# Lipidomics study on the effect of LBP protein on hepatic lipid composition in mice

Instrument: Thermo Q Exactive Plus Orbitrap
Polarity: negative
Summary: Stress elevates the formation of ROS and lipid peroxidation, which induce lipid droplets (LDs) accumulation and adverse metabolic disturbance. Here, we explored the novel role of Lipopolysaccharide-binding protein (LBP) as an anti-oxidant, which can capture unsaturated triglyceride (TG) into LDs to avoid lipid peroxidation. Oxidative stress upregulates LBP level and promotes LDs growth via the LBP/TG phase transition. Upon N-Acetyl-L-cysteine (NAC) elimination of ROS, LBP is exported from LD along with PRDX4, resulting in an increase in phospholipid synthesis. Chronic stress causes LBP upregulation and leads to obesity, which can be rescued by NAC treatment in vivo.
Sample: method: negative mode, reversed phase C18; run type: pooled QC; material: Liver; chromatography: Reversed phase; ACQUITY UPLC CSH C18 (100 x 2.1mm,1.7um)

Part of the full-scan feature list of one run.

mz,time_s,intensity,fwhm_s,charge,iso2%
582.8184,286,1.2e5,30,-,-
518.1875,286,9.2e4,14,-,-
666.7762,286,9.2e4,37,-,-
514.8898,287,6.0e5,43,1,-
235.9242,287,5.9e5,36,-,-
456.8584,287,5.0e5,31,1,-
467.2031,287,2.6e5,15,1,-
703.4532,287,2.4e5,10,1,-
441.2041,287,2.2e5,12,1,-
536.1661,287,1.8e5,14,1,-
472.8304,287,1.5e5,30,-,-
779.4336,287,1.4e5,12,1,-
391.2221,287,1.4e5,11,-,-
543.1845,287,1.2e5,21,-,-
634.8215,287,1.1e5,121,-,-
396.8890,287,1.0e5,31,-,-
468.8317,287,9.3e4,48,-,-
631.1381,287,9.2e4,12,-,-
608.8064,287,8.6e4,27,-,-
472.1731,287,8.4e4,11,-,-
394.8880,289,9.8e5,53,-,-
723.5917,289,9.4e5,8,1,12
440.8859,289,6.2e5,30,1,-
508.8727,289,4.7e5,42,1,-
388.8712,289,4.1e5,34,-,-
524.8453,289,3.8e5,42,1,14
582.8774,289,3.5e5,43,1,-
468.1789,289,3.2e5,11,1,-
239.9011,289,3.2e5,49,-,-
493.2025,289,3.1e5,14,1,-
576.8603,289,3.1e5,42,1,-
791.5791,289,2.6e5,10,1,-
722.5951,289,2.4e5,7,-,-
362.9385,289,2.1e5,34,1,-
427.1760,289,1.9e5,12,1,-
377.2703,289,1.6e5,26,-,-
439.8855,289,1.5e5,27,-,-
424.9086,289,1.4e5,31,-,-
729.4520,289,1.3e5,8,1,-
349.2336,289,1.3e5,15,-,-
